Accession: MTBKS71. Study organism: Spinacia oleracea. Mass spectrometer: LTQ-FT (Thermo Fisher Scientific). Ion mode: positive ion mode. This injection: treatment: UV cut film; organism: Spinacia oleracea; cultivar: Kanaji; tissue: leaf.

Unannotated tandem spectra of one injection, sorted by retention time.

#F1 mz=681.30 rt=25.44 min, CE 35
minor: [613.19 645.23 464.39 522.26 630.15 490.12 510.06 663.10 605.14]
intermediate: [648.34 524.21 492.09 631.17 465.27 466.24 523.14 491.09]
dominant: [649.18]

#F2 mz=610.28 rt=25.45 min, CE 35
minor: [578.23 236.17 366.24 174.16 434.25 224.14 369.22 592.23 348.21]
intermediate: [577.21 449.19 398.29 195.14 365.25 436.08 368.09]
dominant: [397.20 448.21]

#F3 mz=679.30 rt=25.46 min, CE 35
minor: [508.11 611.13 643.15 401.12 603.19 315.25 337.27 661.15 619.10 587.27 299.24 357.15 482.28]
intermediate: [522.15 464.16 490.14 629.12]
dominant: [647.15]

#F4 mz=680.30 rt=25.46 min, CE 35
minor: [629.13 612.15 509.06 401.13 508.01 644.18 643.21 611.16 604.21]
intermediate: [523.12 522.09 464.16 465.22 490.11 491.14 630.11]
dominant: [648.18 647.18]

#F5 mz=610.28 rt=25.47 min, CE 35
minor: [578.23 366.21 434.21 592.23 174.27 224.13 348.17 591.14]
intermediate: [398.24 449.20 577.26 195.10 365.25 436.09 368.15 236.18]
dominant: [397.23 448.16]

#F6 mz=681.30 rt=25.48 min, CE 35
minor: [491.19 613.23 645.21 464.14 510.13 662.90 522.17 509.18 490.17 630.26]
intermediate: [524.14 648.36 492.23 631.16 466.27 523.12 465.15]
dominant: [649.29]

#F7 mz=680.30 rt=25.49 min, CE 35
minor: [508.05 612.16 401.13 644.13 643.10 611.17 315.35 509.01]
intermediate: [522.09 523.09 464.16 490.17 630.27 465.19 491.16 629.12]
dominant: [648.15 647.17]

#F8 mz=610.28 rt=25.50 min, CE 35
minor: [236.16 366.33 174.18 224.02 434.26 592.26 369.18 336.25]
intermediate: [398.23 449.20 577.24 195.11 365.21 436.11 368.23 578.24]
dominant: [397.23 448.17]

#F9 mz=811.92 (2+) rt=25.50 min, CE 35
minor: [1166.46 1066.46 793.67 723.52 1164.48 737.88 728.56 1221.65]
intermediate: [680.96 1165.48 666.55 736.45 722.81 788.28 1222.56 789.01]
dominant: [737.05 680.20]

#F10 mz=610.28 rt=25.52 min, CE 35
minor: [578.29 366.27 434.24 174.17 592.23 192.13 224.17 336.09]
intermediate: [577.20 398.20 449.26 195.11 365.20 368.21 436.15 236.15]
dominant: [448.19 397.19]

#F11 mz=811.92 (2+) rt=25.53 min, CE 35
minor: [723.53 728.10 794.07 1221.68]
intermediate: [680.95 1165.48 666.21 722.77 788.32 1222.54 788.95 666.97 1164.48 1166.46 1066.46]
dominant: [736.72 680.18 737.45]

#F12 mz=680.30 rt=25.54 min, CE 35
minor: [509.11 612.25 644.20 629.17 401.15 315.30 604.16 508.06 588.19]
intermediate: [647.18 523.11 522.15 491.14 465.20 630.27 464.27 490.11]
dominant: [648.12]

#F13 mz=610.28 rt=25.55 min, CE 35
minor: [236.16 578.26 366.31 174.10 592.17 591.20 224.20 437.23 434.18]
intermediate: [577.25 398.29 449.31 195.10 365.21 368.19 436.13]
dominant: [397.26 448.19]

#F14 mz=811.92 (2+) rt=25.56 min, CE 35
minor: [789.01 1066.47 1166.52 667.00 793.93 728.14 723.48 1065.55]
intermediate: [737.51 1165.48 679.94 666.20 722.76 788.36 1222.49 1164.43]
dominant: [736.79 680.55]

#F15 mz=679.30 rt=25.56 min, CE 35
minor: [508.08 611.18 643.13 315.20 603.29 401.20 337.23 587.10 619.20 661.07 299.24 450.25 476.26]
intermediate: [522.19 464.19 490.15 629.20]
dominant: [647.22]

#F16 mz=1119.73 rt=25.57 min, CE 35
intermediate: [609.98]
dominant: [471.23 956.83]

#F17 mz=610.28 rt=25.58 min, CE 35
minor: [236.14 578.24 366.19 592.26 591.18 434.24 224.25 196.17 336.24]
intermediate: [398.24 449.21 577.31 195.09 436.07 365.26 368.21]
dominant: [397.22 448.15]

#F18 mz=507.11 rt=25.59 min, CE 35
dominant: [331.08]

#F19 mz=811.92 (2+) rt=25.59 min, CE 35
minor: [1066.43 1166.46 737.89 793.58 666.99 728.12 723.51 1223.51]
intermediate: [1165.50 666.20 681.02 788.52 736.35 722.79 1222.48 1164.58]
dominant: [737.01 680.24]

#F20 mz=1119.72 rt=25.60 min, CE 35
intermediate: [311.29 965.39]
dominant: [763.17]

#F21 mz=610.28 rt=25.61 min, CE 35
minor: [578.35 366.23 434.16 369.31 592.21 591.24 174.21 336.30]
intermediate: [398.25 577.26 449.21 195.08 365.25 368.22 436.13 236.14]
dominant: [448.20 397.22]

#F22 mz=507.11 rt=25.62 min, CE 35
dominant: [331.08]

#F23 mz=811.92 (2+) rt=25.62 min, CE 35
intermediate: [1165.48 666.21 666.96 722.75 1166.48 723.51 788.32 788.98 1222.47 1066.43 1223.45 794.08 728.07 1164.49]
dominant: [736.71 737.44 680.18 680.93]

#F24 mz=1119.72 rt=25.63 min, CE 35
intermediate: [1083.37 783.95 1101.92 869.79 942.92]
dominant: [953.28]

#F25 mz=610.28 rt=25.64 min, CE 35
minor: [578.29 236.15 366.15 174.20 437.26 592.20 224.16 192.16 380.21]
intermediate: [398.20 449.22 577.23 195.09 436.11 365.17 368.19]
dominant: [397.17 448.16]

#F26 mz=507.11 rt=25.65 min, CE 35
dominant: [331.08]

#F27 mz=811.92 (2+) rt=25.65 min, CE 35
minor: [723.53 1066.47 728.25 1221.54]
intermediate: [681.04 736.43 788.55 666.23 1165.44 722.72 737.95 1222.56 1164.50 667.03 793.51 1166.42]
dominant: [737.06 680.23]

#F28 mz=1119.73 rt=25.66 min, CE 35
intermediate: [506.69 695.15 394.69]
dominant: [616.20 683.10 767.09 1088.35]

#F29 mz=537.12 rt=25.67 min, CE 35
dominant: [361.09]

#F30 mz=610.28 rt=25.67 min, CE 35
minor: [368.16 236.13 578.32 366.30 174.06 348.11 434.30 404.08 592.28 224.18]
intermediate: [398.18 449.15 577.19 195.07 436.06 365.18]
dominant: [397.14 448.16]
